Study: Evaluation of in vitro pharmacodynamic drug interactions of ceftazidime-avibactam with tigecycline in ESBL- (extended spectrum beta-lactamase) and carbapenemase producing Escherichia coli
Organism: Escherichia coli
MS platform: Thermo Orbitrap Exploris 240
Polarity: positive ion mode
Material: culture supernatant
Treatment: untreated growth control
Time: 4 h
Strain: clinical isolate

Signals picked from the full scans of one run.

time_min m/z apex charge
1.60 86.060 6.1e5 -
1.62 243.149 1.6e6 1
1.62 171.113 8.9e5 -
1.63 170.117 3.5e6 1
1.63 603.359 2.0e6 1
1.63 381.163 1.6e6 -
1.63 280.165 1.4e6 1
1.63 397.137 1.2e6 -
1.63 188.128 8.4e5 -
1.65 243.170 2.8e6 -
1.65 359.217 1.2e6 -
1.65 341.170 9.0e5 -
1.65 290.269 5.7e5 -
1.66 340.223 5.9e6 -
1.66 257.149 4.5e6 -
1.66 271.165 3.5e6 -
1.66 329.207 2.7e6 -
1.66 416.239 2.1e6 -
1.66 363.191 1.3e6 -
1.66 279.132 1.0e6 -
1.68 386.228 6.1e6 -
1.68 291.134 5.7e6 -
1.68 72.081 4.6e6 -
1.68 552.339 4.6e6 -
1.68 343.186 4.4e6 -
1.68 344.218 4.2e6 -
1.68 315.191 4.0e6 -
1.68 293.149 2.7e6 -
1.68 338.207 2.6e6 -
1.68 345.202 2.6e6 -
1.68 452.218 2.6e6 -
1.68 301.176 2.5e6 -
1.68 349.176 2.5e6 -
1.68 600.360 2.5e6 -
1.68 330.202 2.4e6 -
1.68 208.097 2.3e6 -
1.68 158.117 2.3e6 -
1.68 596.364 2.3e6 -
1.68 347.196 2.3e6 -
1.68 312.191 2.3e6 -
1.68 411.260 1.9e6 -
1.68 377.171 1.9e6 -
1.68 402.223 1.9e6 -
1.68 305.149 1.7e6 -
1.68 402.238 1.7e6 -
1.68 414.260 1.5e6 -
1.68 313.176 1.5e6 -
1.68 172.097 1.5e6 -
1.68 400.244 1.4e6 -
1.68 137.107 1.4e6 -
1.68 285.181 1.2e6 -
1.68 404.218 1.2e6 -
1.68 385.244 1.1e6 -
1.68 323.160 1.1e6 -
1.68 214.107 1.0e6 -
1.68 372.191 1.0e6 -
1.68 228.123 9.9e5 -
1.68 406.233 9.4e5 -
1.68 386.207 9.2e5 -
1.68 169.097 9.1e5 -
1.68 254.150 8.7e5 -
1.68 442.254 8.7e5 -
1.68 365.207 8.4e5 -
1.68 156.102 8.4e5 -
1.68 139.123 8.1e5 -
1.68 425.276 7.4e5 -
1.68 182.081 7.3e5 -
1.68 273.127 7.3e5 -
1.68 418.198 7.1e5 -
1.68 140.070 6.4e5 -
1.68 311.160 6.1e5 -
1.68 397.244 5.6e5 -
1.68 388.223 5.5e5 -
1.68 298.176 5.4e5 -
1.69 197.128 6.0e6 -
1.69 225.123 5.5e6 -
1.69 324.191 5.5e6 -
1.69 183.091 5.3e6 -
1.69 328.186 4.7e6 -
1.69 390.202 4.6e6 -
1.69 211.108 4.3e6 -
1.69 485.260 4.2e6 -
1.69 247.111 4.2e6 -
1.69 201.123 3.3e6 -
1.69 272.103 2.9e6 -
1.69 261.090 2.8e6 -
1.69 290.113 2.8e6 -
1.69 370.197 2.5e6 -
1.69 183.113 2.4e6 -
1.69 570.349 2.0e6 -
1.69 372.213 2.0e6 -
1.69 60.044 2.0e6 -
1.69 600.396 2.0e6 1
1.69 277.154 1.9e6 -
1.69 782.501 1.9e6 -
1.69 572.365 1.9e6 1
1.69 699.464 1.8e6 -
1.69 189.102 1.8e6 -
1.69 228.134 1.8e6 -
1.69 329.170 1.7e6 -
1.69 365.170 1.7e6 -
1.69 326.171 1.7e6 -
1.69 364.184 1.4e6 -
1.69 200.111 1.4e6 -
1.69 570.313 1.4e6 -
1.69 337.175 1.3e6 -
1.69 287.160 1.3e6 -
1.69 346.176 1.2e6 -
1.69 187.108 1.2e6 -
1.69 310.212 1.2e6 -
1.69 371.229 1.2e6 -
1.69 233.095 1.1e6 -
1.69 380.158 1.1e6 -
1.69 167.081 1.1e6 -
1.69 219.149 1.0e6 -
1.69 215.118 9.7e5 -
1.69 747.391 9.3e5 -
1.69 618.352 8.7e5 -
1.69 468.281 7.6e5 -
1.69 471.281 7.3e5 -
1.69 464.239 6.6e5 -
1.69 84.043 6.2e5 -
1.69 249.123 6.0e5 -
1.69 239.175 5.7e5 -
1.69 129.102 5.7e5 -
1.69 229.133 5.4e5 -
1.71 181.097 5.9e6 -
1.71 489.274 3.2e6 -
1.71 620.364 3.0e6 1
1.71 229.118 2.6e6 -
1.71 443.323 2.3e6 -
1.71 126.055 2.2e6 -
1.71 683.433 2.2e6 -
1.71 669.417 1.8e6 1
1.71 685.449 1.7e6 -
1.71 482.297 1.0e6 -
1.71 657.418 9.4e5 -
1.71 249.160 8.6e5 -
1.71 150.091 7.5e5 -
1.73 185.092 6.5e6 1
1.73 552.375 1.9e6 -
1.73 169.133 8.2e5 -
1.74 227.102 5.4e6 1
1.74 406.197 4.8e6 1
1.74 209.092 2.8e6 1
1.74 784.553 1.8e6 1
1.74 688.504 1.0e6 -
1.74 683.469 9.0e5 -
1.74 303.155 7.5e5 -
1.76 382.139 3.6e6 1
1.76 782.537 2.2e6 1
1.76 650.375 1.2e6 1
1.76 364.129 9.6e5 -
1.76 220.118 6.1e5 -
1.77 768.521 2.2e6 1
1.77 125.107 1.2e6 -
1.77 881.605 1.1e6 1
1.77 245.177 1.1e6 -
1.77 626.317 7.3e5 -
1.77 573.349 6.7e5 -
1.79 290.113 1.3e6 -
1.79 655.438 1.2e6 1
1.79 129.066 9.1e5 -
1.79 351.154 6.6e5 -
1.79 156.113 5.7e5 -
1.80 175.107 7.5e5 -
1.80 483.260 6.9e5 -
1.80 247.190 5.9e5 -
1.83 360.158 5.3e6 1
1.83 604.336 1.9e6 1
1.83 560.401 1.3e6 -
1.83 120.081 1.2e6 -
1.83 516.338 8.4e5 -
1.83 71.085 6.2e5 -
1.85 272.160 2.7e6 -
1.85 218.102 2.3e6 -
1.85 227.081 2.0e6 -
1.85 179.118 1.2e6 -
1.85 192.102 1.1e6 -
1.85 610.301 5.6e5 -
1.86 122.073 1.4e6 -
1.86 643.438 1.3e6 -
1.86 489.273 1.2e6 1
1.86 167.118 9.0e5 -
1.86 756.522 8.7e5 1
1.86 236.113 6.1e5 -
1.88 317.134 2.5e6 -
1.88 137.107 1.9e6 -
1.88 101.107 1.8e6 -
1.88 149.107 1.1e6 -
1.88 479.262 1.1e6 1
1.88 602.284 1.1e6 1
1.88 378.147 7.3e5 -
1.88 352.132 6.2e5 -
1.90 132.102 6.0e6 -
1.90 323.139 1.9e6 1
1.90 195.076 1.8e6 -
1.90 400.255 1.0e6 -
1.90 212.103 9.1e5 -
1.90 691.449 8.1e5 1
1.91 90.055 2.3e6 -
1.91 510.328 1.4e6 -
1.91 120.081 1.2e6 -
1.93 320.124 6.0e6 1
1.93 105.070 5.1e6 1
1.93 122.096 4.8e6 1
1.93 473.275 2.8e6 1
1.93 463.288 2.4e6 1
1.93 302.113 1.9e6 1
1.93 582.312 1.2e6 1
1.93 564.302 7.3e5 1
1.94 471.244 2.6e6 1
1.94 378.238 1.2e6 1
1.94 507.242 1.1e6 1
1.94 590.329 9.1e5 -
1.94 434.239 5.6e5 -
1.94 469.229 5.3e5 -
1.96 245.149 5.7e6 1
1.96 227.102 3.8e6 -
1.96 199.144 2.9e6 -
1.96 487.312 1.4e6 1
1.96 473.296 9.8e5 1
1.96 681.417 7.2e5 1
1.96 519.244 6.6e5 1
1.97 584.364 4.7e6 1
1.97 340.186 4.1e6 1
1.97 100.076 3.7e6 -
1.99 201.159 7.0e5 -
1.99 175.086 6.6e5 -
2.00 120.081 1.2e6 -
2.00 558.349 6.9e5 1
2.00 346.233 5.6e5 -
2.02 459.260 1.1e6 -
2.02 251.157 8.3e5 -
2.03 132.102 5.7e6 -
2.03 586.380 2.9e6 -
2.03 360.212 1.7e6 1
2.03 344.238 1.7e6 -
2.03 273.126 1.4e6 -
2.03 339.166 1.1e6 -
2.03 251.141 8.1e5 -
2.03 305.170 6.4e5 -
2.03 324.202 5.8e5 -
2.05 440.181 1.8e6 1
2.05 298.176 8.8e5 -
2.05 102.055 8.7e5 -
2.05 97.076 7.6e5 -
2.05 492.289 7.4e5 -
2.05 226.118 7.0e5 -
2.05 86.064 5.6e5 -
2.05 365.206 5.6e5 -
2.05 390.176 5.3e5 -
2.05 321.111 5.3e5 -
2.05 113.107 5.2e5 -
2.07 314.171 1.0e6 -
2.07 214.163 6.4e5 -
2.08 588.432 4.6e6 1
2.08 659.469 4.4e6 1
2.08 671.469 3.9e6 1
2.08 323.139 1.4e6 1
2.08 216.142 7.7e5 -
2.08 371.207 7.1e5 -
2.08 87.100 5.8e5 -
2.08 76.389 5.8e5 -
2.08 608.401 5.4e5 -
2.10 572.401 6.3e6 1
2.10 594.396 6.2e6 1
2.10 345.251 3.5e6 -
2.10 366.236 3.4e6 1
2.10 293.113 3.3e6 1
2.10 86.095 2.9e6 -
2.10 382.210 2.6e6 1
2.10 165.102 2.2e6 -
2.10 622.416 1.2e6 -
2.10 719.469 8.7e5 1
2.10 326.243 8.2e5 -
2.10 247.111 8.0e5 -
2.10 606.386 6.8e5 -
2.10 679.437 6.3e5 -
2.10 585.433 5.6e5 -
2.10 303.155 5.3e5 -
2.11 686.488 6.1e6 -
2.11 574.417 4.7e6 1
2.11 709.482 3.2e6 1
2.11 228.417 9.3e5 -
2.11 725.456 8.6e5 1
2.11 86.064 7.3e5 -
2.13 212.103 1.1e6 -
2.13 231.162 9.8e5 -
2.13 344.166 6.0e5 -
2.14 707.467 1.3e6 1
2.14 130.086 1.0e6 -
2.14 346.143 7.1e5 -
2.14 344.343 5.7e5 -
2.16 185.165 3.4e6 -
2.16 342.227 1.7e6 -
2.16 171.149 1.2e6 -
2.16 251.143 1.1e6 -
2.16 269.186 8.1e5 -
2.16 352.132 5.7e5 -
2.17 72.081 3.3e6 -
2.17 364.220 1.6e6 -
2.17 170.081 1.6e6 -
2.17 380.194 1.1e6 1
2.17 233.177 9.3e5 -
2.17 309.181 5.5e5 -
2.19 392.181 4.0e6 1
2.19 70.064 3.1e6 -
2.19 343.236 2.9e6 -
2.19 231.176 1.2e6 -
2.19 183.149 1.2e6 -
2.19 279.134 1.1e6 -
2.19 102.102 1.1e6 -
2.19 705.451 7.3e5 -
2.19 85.560 6.0e5 -
2.19 229.162 5.5e5 -
2.19 87.100 5.5e5 -
2.20 277.122 1.5e6 -
2.20 337.195 7.9e5 -
2.22 219.134 8.7e5 -
2.22 123.091 8.3e5 -
2.22 302.207 7.7e5 -
2.22 155.081 7.7e5 -
2.22 342.256 7.5e5 -
2.23 657.453 2.9e6 1
2.23 211.144 2.2e6 1
2.23 130.050 1.5e6 -
2.23 780.521 5.8e5 -
2.25 289.154 4.7e6 1
2.25 323.139 8.2e5 -
2.25 280.167 5.8e5 -
2.27 72.081 3.6e6 -
2.27 669.453 3.2e6 1
2.27 120.081 2.7e6 -
2.27 408.249 2.4e6 1
2.27 570.385 1.6e6 1
2.27 306.144 1.4e6 -
2.27 231.162 1.4e6 -
2.27 271.165 1.4e6 -
2.27 215.102 1.2e6 -
2.27 219.080 1.1e6 -
2.27 470.297 1.1e6 -
2.27 461.242 9.2e5 -
2.27 303.170 6.0e5 -
2.27 120.078 5.4e5 -
2.28 514.323 2.1e6 -
2.28 592.381 1.5e6 -
2.28 251.158 1.1e6 -
2.28 279.180 7.1e5 -
2.28 171.076 5.3e5 -
2.30 136.062 1.6e6 -
2.30 231.163 1.2e6 -
2.30 135.091 1.2e6 -
2.30 289.139 1.0e6 -
2.30 231.178 9.9e5 -
2.30 410.171 9.3e5 1
2.30 768.522 8.4e5 1
2.30 369.213 8.0e5 -
2.30 229.161 6.5e5 -
2.30 233.174 6.5e5 -
2.31 374.228 9.0e5 -
2.31 203.139 6.0e5 -
2.31 253.154 5.8e5 -
2.31 362.210 5.6e5 -
2.31 259.129 5.5e5 -
2.33 482.297 1.3e6 1
2.33 229.147 7.6e5 -
2.33 251.161 6.1e5 -
2.33 231.180 5.7e5 -
2.34 300.155 2.2e6 1
2.34 377.145 1.2e6 -
2.34 337.223 9.3e5 -
2.34 515.326 7.8e5 -
2.37 139.050 2.9e6 -
2.37 99.092 2.3e6 -
2.37 378.238 9.5e5 1
2.37 677.433 8.0e5 1
2.37 229.148 7.1e5 -
2.37 106.050 6.4e5 -
2.37 87.100 6.2e5 -
2.39 449.273 8.6e5 -
2.41 505.301 5.8e6 1
2.41 277.118 3.1e6 1
2.41 74.096 1.2e6 -
2.41 671.469 9.7e5 -
2.41 303.191 8.2e5 -
2.41 553.229 7.5e5 1
2.41 356.265 7.3e5 -
2.42 99.091 4.6e6 -
2.42 754.506 1.5e6 1
2.44 306.108 2.0e6 1
2.44 288.097 1.6e6 -
2.44 544.333 1.2e6 1
2.44 505.229 7.7e5 -
2.44 374.171 6.8e5 -
2.44 268.104 6.4e5 -
2.44 562.380 6.2e5 1
2.45 572.401 3.4e6 1
2.45 550.286 1.8e6 1
2.45 360.194 1.6e6 -
